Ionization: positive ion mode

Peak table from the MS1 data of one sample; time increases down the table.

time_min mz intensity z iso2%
17.54 490.432 7.4e1 - -
17.54 422.366 6.2e1 - -
17.54 457.347 5.5e1 - -
17.54 182.187 4.1e1 - -
17.54 653.668 3.3e1 - -
17.55 619.591 1.0e2 - -
17.55 674.649 9.6e1 - -
17.55 526.526 9.3e1 - -
17.55 540.543 9.0e1 - -
17.55 701.579 8.2e1 - -
17.55 405.319 6.3e1 - -
17.55 768.662 4.9e1 - -
17.55 470.457 4.8e1 - -
17.55 477.414 9.9e1 - -
17.55 481.438 9.1e1 - -
17.55 746.582 8.8e1 - -
17.55 462.396 7.0e1 - -
17.55 744.587 6.6e1 - -
17.55 730.600 6.1e1 - -
17.55 322.296 5.0e1 - -
17.55 723.595 5.0e1 - -
17.55 555.561 4.4e1 - -
17.55 664.483 3.8e1 - -
17.56 598.521 1.1e2 - -
17.56 554.551 9.6e1 - -
17.56 437.372 8.3e1 - -
17.56 476.408 8.3e1 - -
17.56 633.607 8.1e1 - -
17.56 380.330 8.1e1 - -
17.56 688.668 8.0e1 - -
17.56 713.616 6.9e1 - -
17.56 710.630 6.8e1 - -
17.56 394.341 6.5e1 - -
17.57 616.576 1.2e2 - -
17.57 646.621 1.1e2 - -
17.57 702.541 1.1e2 - -
17.57 492.438 1.0e2 - -
17.57 650.659 1.0e2 - -
17.57 447.364 9.3e1 - -
17.57 408.351 7.6e1 - -
17.57 102.091 6.4e1 - -
17.57 367.320 4.7e1 - -
17.58 509.469 1.2e2 - -
17.58 540.447 8.6e1 - -
17.58 702.677 5.7e1 - -
17.58 1000.289 3.8e1 - -
17.58 523.859 3.4e1 - -
17.59 545.464 1.2e2 - -
17.59 479.428 1.1e2 - -
17.59 568.577 9.6e1 - -
17.59 652.662 8.4e1 - -
17.59 788.616 6.2e1 - -
17.59 527.535 3.8e1 - -
17.60 558.467 1.2e2 - -
17.60 660.634 1.1e2 - -
17.60 605.572 1.0e2 - -
17.60 702.550 9.6e1 - -
17.60 682.591 8.1e1 - -
17.60 733.572 7.3e1 - -
17.60 541.555 4.3e1 - -
17.60 795.540 3.9e1 - -
17.60 355.289 3.4e1 - -
17.60 478.429 1.1e2 - -
17.60 417.314 7.3e1 - -
17.60 315.178 3.4e1 - -
17.61 217.104 1.2e2 - -
17.61 579.553 1.1e2 - -
17.61 443.336 1.1e2 - -
17.61 415.302 9.6e1 - -
17.61 425.366 9.4e1 - -
17.61 544.469 9.2e1 - -
17.61 663.474 8.9e1 - -
17.61 701.592 8.8e1 - -
17.61 371.278 8.2e1 - -
17.61 680.701 4.8e1 - -
17.61 611.639 4.6e1 - -
17.61 761.228 4.4e1 - -
17.61 665.441 4.3e1 - -
17.62 533.371 9.8e1 - -
17.63 459.337 1.1e2 - -
17.63 512.512 8.3e1 - -
17.63 471.360 6.2e1 - -
17.63 549.342 4.6e1 - -
17.63 649.465 4.0e1 - -
17.63 821.602 3.7e1 - -
17.63 373.238 3.6e1 - -
17.63 331.209 3.4e1 - -
17.63 355.283 3.1e1 - -
17.64 429.320 9.5e1 - -
17.64 577.399 9.1e1 - -
17.64 661.639 7.5e1 - -
17.64 678.691 7.1e1 - -
17.64 385.299 6.4e1 - -
17.64 399.309 6.2e1 - -
17.64 551.427 5.9e1 - -
17.64 651.547 5.6e1 - -
17.64 716.697 5.0e1 - -
17.64 229.138 4.9e1 - -
17.65 551.530 1.2e2 - -
17.65 596.506 1.0e2 - -
17.65 492.446 1.0e2 - -
17.65 313.234 1.0e2 - -
17.65 664.663 9.7e1 - -
17.65 452.407 9.6e1 - -
17.65 486.401 6.5e1 - -
17.65 694.501 4.7e1 - -
17.65 301.159 3.7e1 - -
17.66 464.408 8.7e1 - -
17.66 480.445 8.6e1 - -
17.66 609.608 8.0e1 - -
17.66 774.236 6.3e1 1 -
17.66 554.467 6.0e1 - -
17.66 229.142 5.1e1 - -
17.66 772.246 5.1e1 1 -
17.66 773.615 4.2e1 - -
17.66 432.348 3.9e1 - -
17.66 467.421 1.1e2 - -
17.66 598.512 1.1e2 - -
17.66 696.609 7.8e1 - -
17.66 457.344 5.8e1 - -
17.66 505.321 5.7e1 - -
17.66 635.548 5.2e1 - -
17.66 444.347 4.7e1 - -
17.66 528.544 3.6e1 - -
17.66 523.847 3.0e1 - -
17.67 515.426 1.0e2 - -
17.67 567.464 9.1e1 - -
17.67 655.556 9.0e1 - -
17.67 437.381 8.0e1 - -
17.68 568.576 1.2e2 - -
17.68 438.386 1.2e2 - -
17.68 630.593 1.1e2 - -
17.68 641.541 1.0e2 - -
17.68 698.601 1.0e2 - -
17.68 721.558 8.5e1 - -
17.68 525.511 7.9e1 - -
17.68 717.572 7.3e1 - -
17.68 760.584 5.0e1 - -
17.68 689.681 5.0e1 - -
17.68 442.407 4.7e1 - -
17.68 336.299 4.5e1 - -
17.69 699.598 1.2e2 - -
17.69 495.451 1.1e2 - -
17.69 682.621 8.5e1 - -
17.69 394.344 7.7e1 - -
17.69 692.687 7.4e1 - -
17.69 745.598 6.4e1 - -
17.69 583.598 4.3e1 - -
17.69 327.246 4.0e1 - -
17.70 545.470 1.2e2 - -
17.70 429.317 1.1e2 - -
17.70 635.631 6.9e1 - -
17.70 568.468 6.0e1 - -
17.70 368.305 5.9e1 - -
17.70 761.582 4.9e1 - -
17.70 359.237 4.5e1 - -
17.70 789.604 4.4e1 - -
17.71 527.429 1.2e2 - -
17.71 554.557 1.2e2 - -
17.71 530.453 1.1e2 - -
17.71 558.483 1.1e2 - -
17.71 644.602 9.7e1 - -
17.71 511.495 8.9e1 - -
17.71 683.595 6.8e1 - -
17.71 739.604 5.6e1 - -
17.71 555.568 4.9e1 - -
17.71 598.631 4.4e1 - -
17.71 761.216 3.7e1 - -
17.71 403.296 3.7e1 - -
17.72 506.457 1.2e2 - -
17.72 469.409 1.2e2 - -
17.72 493.443 1.2e2 - -
17.72 525.500 1.1e2 - -
17.72 495.460 1.1e2 - -
17.72 504.442 9.3e1 - -
17.72 668.586 9.0e1 - -
17.72 380.331 8.7e1 - -
17.72 516.438 8.6e1 - -
17.72 611.521 8.5e1 - -
17.72 422.361 8.4e1 - -
17.72 595.595 8.2e1 - -
17.72 405.320 7.6e1 - -
17.72 763.549 6.2e1 - -
17.72 383.335 5.1e1 - -
17.72 704.542 4.9e1 - -
17.72 612.191 4.5e1 - -
17.72 443.335 1.1e2 1 -
17.72 703.564 9.7e1 - -
17.72 539.527 9.2e1 - -
17.72 738.631 6.3e1 - -
17.72 660.511 5.7e1 - -
17.72 725.622 5.3e1 - -
17.72 338.340 4.5e1 - -
17.72 315.179 3.9e1 - -
17.73 512.420 1.2e2 - -
17.73 452.403 1.2e2 - -
17.73 540.550 1.2e2 - -
17.73 610.624 1.1e2 - -
17.73 582.591 1.1e2 - -
17.73 541.452 1.1e2 - -
17.73 481.443 1.1e2 - -
17.73 703.552 9.7e1 1 -
17.73 577.547 9.6e1 - -
17.73 486.393 7.7e1 - -
17.73 663.648 7.2e1 - -
17.73 358.266 4.7e1 - -
17.74 499.404 1.2e2 - -
17.74 546.491 1.2e2 - -
17.74 698.617 1.2e2 - -
17.74 492.439 1.1e2 - -
17.74 532.476 1.1e2 - -
17.74 423.357 1.0e2 - -
17.74 511.489 9.3e1 - -
17.74 425.371 9.2e1 - -
17.74 639.550 8.8e1 - -
17.74 476.406 8.0e1 - -
17.74 484.487 5.6e1 - -
17.74 420.346 5.4e1 - -
17.74 229.139 5.3e1 - -
17.74 661.510 5.3e1 - -
17.74 611.188 5.2e1 - -
17.74 195.123 3.9e1 - -
17.74 624.208 3.6e1 - -
17.74 301.156 3.3e1 - -
17.75 599.504 1.1e2 - -
17.75 419.332 1.1e2 - -
17.75 662.653 1.1e2 - -
17.75 624.632 1.0e2 - -
17.75 673.557 1.0e2 - -
17.75 466.423 9.3e1 - -
17.75 644.508 9.0e1 - -
17.75 439.392 8.9e1 - -
17.75 681.574 8.3e1 - -
17.75 393.319 7.2e1 - -
17.75 215.127 7.2e1 - -
17.75 472.373 4.3e1 - -
17.75 570.595 4.1e1 - -
17.75 523.860 3.7e1 - -
17.76 559.487 1.1e2 - -
17.76 627.539 1.1e2 - -
17.76 480.441 1.1e2 - -
17.76 621.595 1.0e2 - -
17.76 421.348 9.7e1 - -
17.76 567.559 9.4e1 - -
17.76 464.412 9.1e1 - -
17.76 435.365 7.8e1 - -
17.76 502.420 7.7e1 - -
17.76 448.379 7.3e1 - -
17.76 637.649 6.6e1 - -
17.76 471.363 6.0e1 - -
17.76 904.721 4.7e1 - -
17.76 377.309 3.7e1 - -
17.77 541.445 1.1e2 - -
17.77 447.352 1.1e2 - -
17.77 407.335 1.1e2 - -
17.77 613.530 1.0e2 - -
17.77 313.238 1.0e2 - -
17.77 501.409 9.8e1 - -
17.77 437.373 9.2e1 - -
17.77 669.570 8.4e1 - -
17.77 431.335 8.4e1 - -
17.77 379.310 8.2e1 - -
17.77 652.677 7.8e1 - -
17.77 395.336 7.7e1 - -
17.77 790.616 5.9e1 - -
17.77 457.345 5.7e1 - -
17.77 436.374 5.4e1 - -
17.77 759.223 4.8e1 - -
17.77 461.380 1.1e2 - -
17.77 453.412 9.7e1 - -
17.77 726.640 8.9e1 - -
17.77 512.511 7.3e1 - -
17.77 394.340 6.3e1 - -
17.77 675.522 5.7e1 - -
17.77 498.507 5.4e1 - -
17.77 739.638 5.4e1 - -
17.77 354.289 5.0e1 - -
17.77 420.339 4.9e1 - -
17.77 402.291 4.8e1 - -
17.77 349.290 4.7e1 - -
17.77 338.345 4.5e1 - -
17.77 639.655 3.8e1 - -
17.77 906.267 3.6e1 - -
17.78 563.518 1.2e2 - -
17.78 449.380 1.0e2 - -
17.78 433.350 8.6e1 - -
17.78 397.341 8.5e1 - -
17.79 291.255 5.7e1 - -
17.80 647.614 8.8e1 - -
17.81 445.796 1.1e2 - -
17.81 657.601 1.0e2 - -
17.81 462.827 7.9e1 - -
17.81 635.628 6.7e1 - -
17.82 104.011 1.0e2 - -
17.82 117.965 6.0e1 - -
17.83 292.843 9.2e1 - -
17.83 137.967 6.4e1 - -
17.84 341.907 4.7e1 - -
17.87 130.010 1.0e2 - -
17.87 163.993 5.5e1 - -
17.88 125.963 8.3e1 - -
17.88 289.857 8.1e1 - -
17.88 253.842 4.1e1 - -
17.88 330.878 3.6e1 - -
17.88 294.864 1.2e2 - -
17.88 171.993 1.1e2 - -
17.88 307.876 4.7e1 - -
17.88 194.978 4.3e1 - -
17.88 195.995 3.2e1 - -
17.89 155.988 7.6e1 - -
17.89 110.521 7.6e1 - -
17.89 512.823 4.4e1 - -
17.89 109.962 4.1e1 - -
17.89 398.765 3.9e1 - -
17.90 121.961 1.1e2 - -
17.90 156.971 9.2e1 - -
17.90 277.862 7.6e1 - -
17.90 328.886 6.6e1 - -
17.90 412.789 3.1e1 - -
17.91 297.885 1.2e2 - -
17.91 102.016 5.6e1 - -
17.91 262.865 3.6e1 - -
17.91 246.939 3.3e1 - -
17.92 304.888 9.9e1 - -
17.92 275.887 9.5e1 - -
17.92 138.995 5.6e1 - -
17.92 201.001 3.8e1 - -
17.92 143.043 3.4e1 - -
17.93 169.979 1.0e2 - -
17.93 126.965 5.7e1 - -
17.93 187.959 3.2e1 - -
17.93 109.021 3.8e1 - -
17.94 183.986 7.6e1 - -
17.94 127.968 3.6e1 - -
17.94 264.874 3.1e1 - -
17.95 263.867 5.6e1 - -
17.95 200.997 5.1e1 - -
17.95 371.794 3.8e1 - -
17.95 312.889 3.6e1 - -
17.96 363.787 1.2e2 - -
17.96 112.963 5.7e1 - -
17.96 260.875 4.5e1 - -
17.96 298.879 4.0e1 - -
17.96 131.972 3.5e1 - -
17.96 406.793 3.5e1 - -
17.96 136.463 3.1e1 - -
17.97 147.971 1.1e2 - -
17.97 404.811 4.4e1 - -
17.97 140.995 3.2e1 - -
17.97 525.715 3.1e1 - -
17.98 480.717 7.6e1 - -
17.98 276.899 6.2e1 - -
17.98 153.001 5.1e1 - -
17.98 509.721 4.6e1 - -
17.98 117.938 3.3e1 - -
17.99 509.712 4.8e1 - -
17.99 183.988 6.0e1 - -
17.99 288.889 5.5e1 - -
17.99 140.957 4.6e1 - -
18.00 361.794 4.8e1 - -
18.01 271.884 4.1e1 - -
18.02 318.795 6.2e1 - -
18.02 263.872 6.0e1 - -
18.02 277.871 5.1e1 - -
18.02 260.882 4.0e1 - -
18.03 184.985 6.5e1 - -
18.03 140.962 4.7e1 - -
18.04 259.888 1.0e2 - -
18.04 318.791 6.4e1 - -
18.04 305.899 4.8e1 - -
18.04 100.509 3.2e1 - -
18.04 130.008 5.5e1 - -
18.04 112.961 5.0e1 - -
18.05 244.871 4.9e1 - -
18.05 247.870 3.5e1 - -
18.05 481.718 3.1e1 - -
18.06 143.962 6.6e1 - -
18.08 144.983 3.7e1 - -
18.09 184.989 4.2e1 - -
18.10 115.967 8.1e1 - -
18.12 184.984 4.3e1 - -
18.12 126.967 4.3e1 - -
18.15 295.884 3.4e1 - -
18.15 140.961 3.1e1 - -
18.19 158.002 5.9e1 - -
18.24 158.004 5.7e1 - -
18.28 287.893 5.3e1 - -
18.28 263.866 3.9e1 - -
18.31 145.930 4.1e1 - -
18.32 159.969 6.2e1 - -
18.32 408.789 3.4e1 - -
18.37 258.884 8.0e1 - -
18.39 145.934 5.4e1 - -
18.42 135.946 3.2e1 - -
18.47 130.008 3.8e1 - -
18.48 186.956 5.1e1 - -
18.48 158.002 4.2e1 - -
18.61 258.886 4.2e1 - -
18.65 186.960 3.4e1 - -
18.71 158.003 3.9e1 - -
